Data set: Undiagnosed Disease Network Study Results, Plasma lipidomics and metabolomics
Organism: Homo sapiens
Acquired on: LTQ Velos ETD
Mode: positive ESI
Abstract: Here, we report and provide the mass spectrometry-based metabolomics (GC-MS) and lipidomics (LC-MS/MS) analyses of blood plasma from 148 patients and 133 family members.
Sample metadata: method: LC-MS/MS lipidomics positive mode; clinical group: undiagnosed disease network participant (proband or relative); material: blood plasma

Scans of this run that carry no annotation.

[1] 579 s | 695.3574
M/Z	abundance
637.3034	100
184.0731	13
637.4205	12
128.9532	11
164.9202	11
638.4175	5
525.1838	4
527.3178	4
457.1915	4
626.3600	4
142.9391	4
91.0247	3
649.1126	3
635.3862	3
192.8603	3
384.8607	3
166.9168	3
210.1287	3

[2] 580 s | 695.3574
M/Z	abundance
637.3716	100
635.4348	43
620.7281	28
677.5356	28
613.3420	27
610.2025	23
676.8956	22
471.1522	21
621.4778	19
651.2885	18
597.4399	16
453.2353	15
634.7440	14
457.3528	11
309.0487	11
663.5659	10
658.8326	9
170.0793	9
612.6260	8
283.1399	8
414.3539	8
579.5169	7

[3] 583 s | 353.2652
M/Z	abundance
335.2534	100
295.1506	45
266.2243	29
336.3885	23
344.2156	20
241.2524	20
230.1779	19
265.3296	18
293.1986	18
191.0996	16
137.1142	14
208.1707	13
325.3150	12
109.0805	11
135.1744	11
267.8273	10
247.2461	10
177.1511	9
318.2276	9
271.0355	8
261.0903	8
221.1000	8

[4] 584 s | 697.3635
M/Z	abundance
637.3043	100
638.3075	31
128.9534	13
637.4168	8
393.0892	6
581.2403	5
639.4187	5
226.9538	4
398.8810	4
612.7013	4
522.4279	4
632.5865	4
92.0969	4
583.4785	4
127.1353	4

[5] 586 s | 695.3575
M/Z	abundance
637.4515	100
650.9226	61
635.5180	52
677.5242	47
575.6184	35
211.2580	35
613.3850	34
676.6223	28
610.2482	24
453.2691	21
593.6441	19
610.9653	18
414.4406	16
625.9704	15
573.6662	13
212.0980	13
653.1226	12
397.1765	12
620.7841	11
621.5345	11
595.5372	9
612.5607	9

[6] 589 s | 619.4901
M/Z	abundance
339.2258	100
601.3900	8
340.2420	5
337.2160	4
341.2410	3

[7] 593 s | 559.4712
M/Z	abundance
541.4371	100
523.4542	59
559.4755	53
447.2914	12
417.4415	11
542.4916	11
461.4605	10
403.3382	9
505.4564	7
475.2888	7
433.2977	7
431.4108	7
305.1640	6
383.3219	6
425.4164	5
319.1888	5
375.2800	5
389.2903	5
411.2875	5
291.2054	5
415.3525	5
524.3846	5

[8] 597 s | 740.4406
M/Z	abundance
184.0733	100
680.4230	41
369.1825	30
620.4954	14
522.2579	14
658.4529	11
447.1683	9
304.0923	8
164.9201	7
653.3638	7
128.9535	6
655.4304	4
584.0443	4
283.2567	3
566.5226	3
288.8768	3
681.3047	3
128.1055	3
283.1762	3
352.2065	3
212.2716	3
593.2615	3

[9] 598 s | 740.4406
M/Z	abundance
653.2505	100
680.3817	19
369.2201	10
740.4406	8
522.1870	7
655.3770	6
620.6125	6
658.4205	6
723.4086	6
184.0376	5
722.3560	4
681.4647	3
682.3663	3
654.6033	2
683.2279	2

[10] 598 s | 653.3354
M/Z	abundance
369.1818	100
447.1693	31
597.2222	22
181.0259	22
541.1571	17
571.3692	12
353.1888	9
355.1920	9
128.9536	8
354.1901	8
373.1862	4
165.0317	4
621.3038	4
635.3923	4
265.7058	3
267.1522	3
409.0638	3
245.0896	3
494.3313	3
147.1174	3
350.1551	3
306.9412	3

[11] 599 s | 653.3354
M/Z	abundance
369.1234	100
597.1816	33
447.0964	22
595.4872	6
571.2516	6
635.4962	4
621.3616	3
636.5114	2
373.1596	2

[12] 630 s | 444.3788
M/Z	abundance
427.3149	100
311.2104	86
426.3509	65
383.9847	53
409.2750	40
340.9495	39
388.2196	36
387.2200	30
299.9727	29
386.4124	28
222.0887	26
363.0261	26
157.1317	25
164.2070	23
278.1776	21
325.1843	20
429.1736	16
417.9306	15
403.3135	15
408.2981	15
290.2600	14
343.2086	14

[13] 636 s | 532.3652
M/Z	abundance
128.9535	100
277.2159	96
513.4301	90
121.1019	67
389.3392	64
133.0867	57
273.1121	54
146.0793	53
231.8785	51
432.3044	50
242.7661	50
209.1892	50
148.1490	49
182.0033	47
122.9548	46
480.9826	46
348.4015	46
108.1219	43

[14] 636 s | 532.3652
M/Z	abundance
514.4214	100
515.3463	82
496.5784	46
513.4794	34
495.4586	33
471.9922	29
447.3377	27
474.3315	20
473.4305	15
371.3571	14
402.4604	12
450.1332	12
448.4097	12
434.3611	11
277.1038	10
389.3555	8
490.2732	8
461.4172	8
469.4568	8
445.2632	8
403.3446	7
446.2607	7

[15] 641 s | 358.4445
M/Z	abundance
340.2930	100
341.4124	40
274.2426	20
287.1814	17
197.9702	17
303.1996	14
209.1917	14
242.2798	13
330.2703	13
343.3756	12
271.0967	12
100.1017	11
316.3320	10
130.0553	10
239.9308	10
300.9368	9
327.2549	9
195.0808	8
269.1919	7
322.9234	7
197.2404	7
353.8987	6

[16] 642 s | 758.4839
M/Z	abundance
699.6387	100
184.0710	38
700.7999	12
698.5618	8
702.4246	7
740.7824	6
281.0849	4
503.0535	3
357.4206	3
575.5715	3
673.4934	3
476.4146	2

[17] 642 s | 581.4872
M/Z	abundance
525.1802	100
164.9207	73
302.2220	54
393.0849	49
301.2096	38
303.2252	32
300.2062	27
337.0238	27
522.4551	22
469.1176	18
545.4847	15
500.3725	15
527.4836	10
523.4545	10
499.3669	10
240.9059	9
156.9488	9
563.4992	8
181.0194	8
310.3631	8
90.1137	7
499.9514	7

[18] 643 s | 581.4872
M/Z	abundance
563.5125	100
525.2162	45
545.4631	23
562.6559	11
302.2640	10
526.2985	10
564.4630	7
527.5033	6
301.2269	6
523.4962	6
521.4599	6
300.2432	4
522.6089	3
549.4453	3
295.1306	3
303.1669	3
420.3360	2
546.5679	2

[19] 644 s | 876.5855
M/Z	abundance
577.5496	100
603.7865	62
817.4941	57
858.7518	51
816.6190	36
794.1790	32
535.3254	30
859.6342	25
818.8220	24
603.0002	20
371.1777	19
832.7946	18
794.8354	18
795.4727	17
579.4931	15
518.3466	15
601.5651	15
857.6260	13
756.6881	13
791.5517	13
184.0589	13
815.7134	12

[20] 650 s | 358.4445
M/Z	abundance
340.3778	100
341.2397	39
246.7883	16
296.3694	14
297.3455	11
223.2173	10
313.2460	9
350.0265	9
282.3025	8
285.0692	7
128.9548	5
272.1799	5
227.1948	5
261.2176	5
181.0136	5
197.1980	5
298.3405	5
212.2641	5
277.2717	4
300.3225	4
271.1855	4
128.1680	4

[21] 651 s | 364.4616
M/Z	abundance
346.2820	100
347.3041	71
305.2338	57
308.2765	32
304.3133	32
307.0636	22
348.2819	22
278.3087	20
277.1273	20
309.2366	20
247.9399	16
305.9230	15
328.3815	15
290.2684	15
254.8043	14
356.1734	13
123.1241	11
262.2116	10
280.0576	10
278.9181	10
99.1243	9
240.2274	9

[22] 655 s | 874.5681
M/Z	abundance
789.4077	100
792.4349	60
857.6506	52
575.6616	40
816.5227	33
814.4769	31
793.4298	31
817.4493	21
601.6589	20
790.1388	20
830.4982	18
567.2482	18
856.7770	15
839.5601	14
838.2789	14
832.0081	13
815.6317	13
590.3538	13
721.7304	12
729.6643	12
844.1030	11
577.6573	11

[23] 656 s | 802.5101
M/Z	abundance
329.2425	100
184.0730	24
128.9535	23
389.9860	5
411.2484	5
218.9572	4
155.0450	4
607.5005	4

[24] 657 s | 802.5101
M/Z	abundance
717.4487	100
720.4083	52
802.5144	39
743.4490	26
721.3979	21
784.6666	13
784.0386	13
744.5657	13
718.4158	8
496.3358	8
742.5809	7
745.4985	6
785.3683	6
495.5737	4
759.7333	4
795.4810	4
184.0608	4
769.8191	4
687.5827	3
501.4331	3
762.3695	3
715.2946	3

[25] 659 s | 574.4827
M/Z	abundance
557.4700	100
279.2422	15
277.1905	13
556.4885	13
539.4346	12
295.1907	10
555.4806	5
493.1798	5
490.2368	4
521.4210	4
296.1678	4
517.2515	4
301.0681	4
321.2538	4
323.2457	4
516.3869	3
538.5255	3
297.1653	3
302.2120	2
324.2902	2

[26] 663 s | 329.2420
M/Z	abundance
311.3627	100
312.3203	46
269.2768	23
183.1281	21
253.0659	20
137.0533	17
247.0584	15
255.2279	15
251.1440	13
237.2299	11
219.2252	9
242.2566	8
315.1884	8
301.3064	7
297.1177	6
197.1143	6
243.2320	6
187.0871	6
177.1681	5
293.3441	5
171.1702	5
188.0924	4

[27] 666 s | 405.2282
M/Z	abundance
387.2649	100
369.4147	32
293.2357	23
279.1957	19
347.0047	18
335.2804	17
307.1560	12
321.3293	11
263.1802	10
319.9903	10
397.0104	9
193.2180	9
265.2011	9
274.2874	9
285.2601	9
195.1271	8
345.1923	8
89.0535	7
388.3054	6
109.0063	6
261.1965	6
251.1335	6

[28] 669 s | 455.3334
M/Z	abundance
437.3080	100
397.1399	99
438.3969	71
371.2057	63
370.0794	56
395.3090	50
373.0937	40
413.4255	25
398.1381	18
410.9907	18
419.3265	16
339.1378	12
341.3745	12
423.3970	12
317.1818	11
399.3222	10
394.1711	10
207.2633	9
167.1642	9
327.2182	9
338.0924	9
447.3231	9

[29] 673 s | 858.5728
M/Z	abundance
773.4368	100
776.2939	94
840.6934	46
800.4907	41
777.4277	39
801.4744	32
799.5759	27
798.6008	22
772.7744	19
746.4773	14
802.5936	14
836.4561	14
688.4174	13
364.2816	12
796.2890	12
774.4648	12
672.7344	11
715.5029	11
640.5164	11
582.4110	10
756.9885	10
665.8904	9

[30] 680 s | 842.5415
M/Z	abundance
757.3885	100
760.3037	48
786.4640	32
761.3716	29
604.4033	24
783.4549	24
782.4952	23
784.6012	21
824.4145	19
624.4304	19
758.1987	19
699.4608	16
825.4739	15
798.3107	15
625.4900	13
785.3690	10
739.9473	8
724.5199	8
772.2910	8
728.4433	6
589.7179	6
590.4476	6

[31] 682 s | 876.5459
M/Z	abundance
794.5277	100
791.4144	96
756.5977	87
817.5200	64
603.6344	62
577.6328	49
818.3617	47
859.7811	45
816.6768	44
832.3033	33
790.3190	31
795.5421	29
858.4163	28
841.4533	21
793.7878	19
773.3748	17
833.3054	16
760.4576	16
762.5479	15
733.5154	14
771.2090	13
706.4702	13

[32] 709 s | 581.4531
M/Z	abundance
581.4465	100
302.1733	58
545.4451	18
563.4742	11
303.1998	9
301.2214	8
525.1622	4
527.4793	4
562.4715	2
469.4023	2
421.3853	2
245.0909	1
263.1689	1

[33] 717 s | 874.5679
M/Z	abundance
789.2905	100
731.3606	51
792.4127	33
816.5989	31
857.7040	30
814.6197	30
856.5919	28
575.5447	26
601.5168	24
830.6722	22
815.5495	20
790.4032	19
793.4313	19
791.5914	18
758.4806	17
577.6434	17
603.3228	16
778.5995	13
849.6638	12
690.3979	11
707.3754	10
836.6235	10

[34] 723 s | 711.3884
M/Z	abundance
626.4200	100
653.3348	24
597.2744	14
283.1082	8
339.1718	7
128.9539	5
369.1790	5
653.4710	5
454.2971	5
313.1206	4
627.4258	3
133.0851	3
295.1126	3
541.2191	3
275.2954	3
388.4494	2
591.1964	2
382.7014	2
283.2836	2
271.1761	2
124.1630	2

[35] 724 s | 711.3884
M/Z	abundance
653.3846	100
626.5114	40
625.4390	15
651.5773	2
693.4354	2

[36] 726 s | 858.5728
M/Z	abundance
773.3809	100
858.5789	99
802.5404	92
776.4473	61
800.5911	47
798.4445	45
801.4579	33
799.5826	32
840.7762	31
640.2889	30
733.4770	18
814.4381	16
659.9102	14
587.6127	13
673.6636	12
773.9927	12
722.5389	12
318.3556	11
478.0494	11
602.3610	10
702.6617	10
676.5060	9

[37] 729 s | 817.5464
M/Z	abundance
632.2490	100
576.2422	87
688.3096	19
219.1221	10

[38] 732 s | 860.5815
M/Z	abundance
778.2737	100
775.4243	99
843.6786	50
802.5303	50
801.6266	42
800.4285	42
779.2553	40
842.5290	34
829.9028	25
760.5289	20
606.2480	19
744.9988	19
825.6929	16
803.4778	15
816.3922	13
599.2476	13
831.2480	12
625.9120	11
184.1008	11
604.9402	11
776.3896	11
793.3488	10

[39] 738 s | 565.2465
M/Z	abundance
509.1603	100
335.1347	20
271.1756	11
453.0762	9
279.1446	7
215.1094	4
241.1688	3

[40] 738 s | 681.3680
M/Z	abundance
622.4124	100
621.4261	32
623.5555	11
596.3531	11
673.3684	6
479.6952	6
566.5343	6
561.4390	5
599.4619	4
491.5751	4
596.9556	4
617.8458	4
609.3949	3
664.6860	3
557.7723	3
639.1922	3
654.5309	3
290.9670	3
562.6865	3
349.2453	2
453.1618	2
289.0909	2

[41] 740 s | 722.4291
M/Z	abundance
705.3974	100
637.2731	77
704.3491	58
662.3281	52
640.3445	39
639.4338	31
621.1159	31
663.4387	28
184.0406	18
664.4824	18
619.4268	18
625.5553	17
451.3369	16
627.4697	16
665.3987	15
633.4650	14
626.3683	13
668.9892	13
602.1921	12
660.9304	12
641.4177	12
579.3549	12

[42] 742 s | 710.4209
M/Z	abundance
625.4470	100
623.3907	99
622.4144	34
628.5181	9
626.4048	5
650.5573	4
652.5696	4
692.8092	4
651.4041	4
621.4116	4
693.6729	3
627.5210	3
629.4462	2
567.3369	2
437.4657	2

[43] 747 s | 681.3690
M/Z	abundance
623.5146	100
596.4125	63
500.5253	59
621.3400	58
262.2742	51
599.4009	44
663.6119	40
622.4501	30
600.3234	30
501.5743	29
518.5499	23
377.9264	17
519.6021	15
598.7527	13
637.2565	13
653.7306	12
662.9335	12
556.3205	11
664.4416	11
613.2178	10
645.9063	10
554.7678	9

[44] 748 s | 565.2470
M/Z	abundance
509.0926	100
547.4970	25
335.0999	22
271.0892	11
483.2639	10
548.4343	10
453.0747	9
546.7548	8
480.5080	8
507.0946	8
505.3338	7
215.1060	5
515.4149	5
279.0406	4
529.3893	3
223.0340	3
241.0674	3
521.0933	2
528.5154	2
503.4406	2

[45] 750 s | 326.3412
M/Z	abundance
308.1876	100
309.2310	79
239.1414	70
251.0300	44
282.1338	27
294.3669	27
244.9661	26
291.2563	25
290.1773	15
268.1141	15
284.0079	14
317.2609	14
238.2639	14
266.1818	14
251.9572	13
298.2085	11
241.0966	11
207.1711	11
225.1640	11
222.2509	10
170.1893	10
223.1759	10

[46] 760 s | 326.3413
M/Z	abundance
308.2385	100
239.1594	59
309.2652	38
291.0609	28
251.1677	24
265.3165	23
240.9655	22
210.2001	19
267.3197	15
223.1353	14
245.0278	14
281.2360	13
284.1631	13
290.2221	13
282.3180	12
238.2238	11
318.3378	11
269.2100	11
256.2693	10
298.2553	8
268.2917	8
169.1276	8

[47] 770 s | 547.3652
M/Z	abundance
529.5236	100
528.5506	42
530.4076	33
487.2060	13
538.8081	11
473.4508	10
462.0758	10
419.2399	10
463.0919	10
488.6613	10
489.3481	9
464.9788	9
429.0397	8
503.5472	8
459.6918	7
511.5811	7
505.3365	7
431.3030	5
466.0965	5
490.4646	5
531.2805	4
515.3918	4

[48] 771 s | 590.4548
M/Z	abundance
573.4376	100
572.5323	83
558.4283	19
509.0675	16
532.4412	16
505.1162	13
530.2452	13
531.2517	11
506.1993	10
571.6567	8
533.3242	7
508.2641	7
474.9014	6
554.4319	5
378.2846	5
581.6692	5
526.4307	4
512.5738	4
184.0776	4
480.5456	4
498.3808	4
544.7422	4

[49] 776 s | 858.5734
M/Z	abundance
773.3985	100
840.6521	76
777.4327	55
798.6270	49
800.3787	47
799.4249	31
776.4922	25
774.2668	21
713.7850	21
801.2361	19
795.9351	18
841.5847	17
802.6567	16
518.3748	16
598.6636	16
815.4620	14
742.5107	14
718.3176	14
628.6777	14
850.1947	13
715.9119	13
775.7778	12

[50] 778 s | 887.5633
M/Z	abundance
785.5272	100
829.4885	28
805.1543	16
801.6360	15
802.4866	15
828.5341	13
803.2831	12
869.2684	9
870.1317	8
827.4705	7
704.6391	6
682.5728	5
819.6926	4
851.4691	4
806.0631	4
588.2386	4
783.5552	4
707.3865	3
716.6025	2
843.8896	2
767.4529	2

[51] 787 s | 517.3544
M/Z	abundance
499.4052	100
481.4782	19
432.6562	11
457.2791	10
467.4631	8
485.4050	7
489.5165	6
459.2995	6
500.5168	6
265.2414	5
433.4456	5
447.4715	4
475.6837	4
449.3652	4
399.2724	4
419.4443	4
434.8279	3
278.2166	3
427.2039	3
312.3172	3
461.3939	3
313.3456	3

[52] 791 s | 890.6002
M/Z	abundance
805.3067	100
808.4465	70
872.5300	38
832.6712	37
830.6382	32
831.7534	22
803.4659	12
847.3145	12
846.4360	12
759.0807	12
806.0385	12
787.3424	11
771.3779	11
833.5720	9
827.2803	9
873.6953	9
829.9996	9
772.5060	8
724.4498	8
591.5750	8
858.7979	8
634.2219	7

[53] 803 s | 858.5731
M/Z	abundance
773.2969	100
800.4767	39
776.1889	39
777.3893	34
798.4431	30
799.5522	26
840.3224	22
704.5746	21
801.1379	18
836.1378	17
822.6671	14
841.3289	13
828.7837	13
673.6969	13
729.4657	13
742.6722	10
602.4725	10
774.2720	10
755.4722	10
814.2256	9
701.5052	9
816.5005	9

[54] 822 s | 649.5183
M/Z	abundance
184.0733	100
185.0769	31
186.0778	14
124.9997	3

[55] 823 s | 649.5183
M/Z	abundance
184.0298	100
185.0387	41
186.0257	25
631.4601	23
567.1408	7
589.3344	4
632.6621	3
593.3684	3
509.3830	3

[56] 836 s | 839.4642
M/Z	abundance
286.9531	100
720.6569	8
696.5385	6
569.2635	5
821.4927	3
780.5729	3
407.2215	3

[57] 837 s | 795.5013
M/Z	abundance
305.9799	100
184.0731	46
128.9530	19
612.5151	15
618.4249	14
244.9518	13
104.1072	13
304.0219	11
215.2406	10
570.0727	10
700.5540	10
352.3819	9
131.1075	9
744.5157	9
348.1340	9
171.9861	9
164.8739	9
591.2556	9
530.0181	8

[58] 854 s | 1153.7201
M/Z	abundance
1071.6357	100
1109.8893	54
1093.6060	41
1072.2856	38
1139.7310	38
578.1174	36
1043.0549	31
1068.8011	30
1124.5195	28
1117.9047	28
906.9292	27
1135.6886	24
1095.2140	22
951.7871	21
1059.7081	21
1123.2169	21
1053.2115	18
1061.8706	18
1125.3574	17
924.7644	14
1073.1189	14
984.5303	13

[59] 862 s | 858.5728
M/Z	abundance
640.2896	100
773.3547	71
840.2802	47
799.5374	46
798.4827	44
713.5890	40
776.2798	35
822.6265	27
800.5472	26
422.0970	22
816.4033	22
814.6402	21
599.5237	19
777.2999	18
596.1635	16
712.3808	16
801.3256	15
773.9980	15
613.0267	15
602.9135	14
741.8516	13
845.3174	13

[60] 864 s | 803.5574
M/Z	abundance
219.1744	100
220.1777	79
221.1808	18
184.0733	3
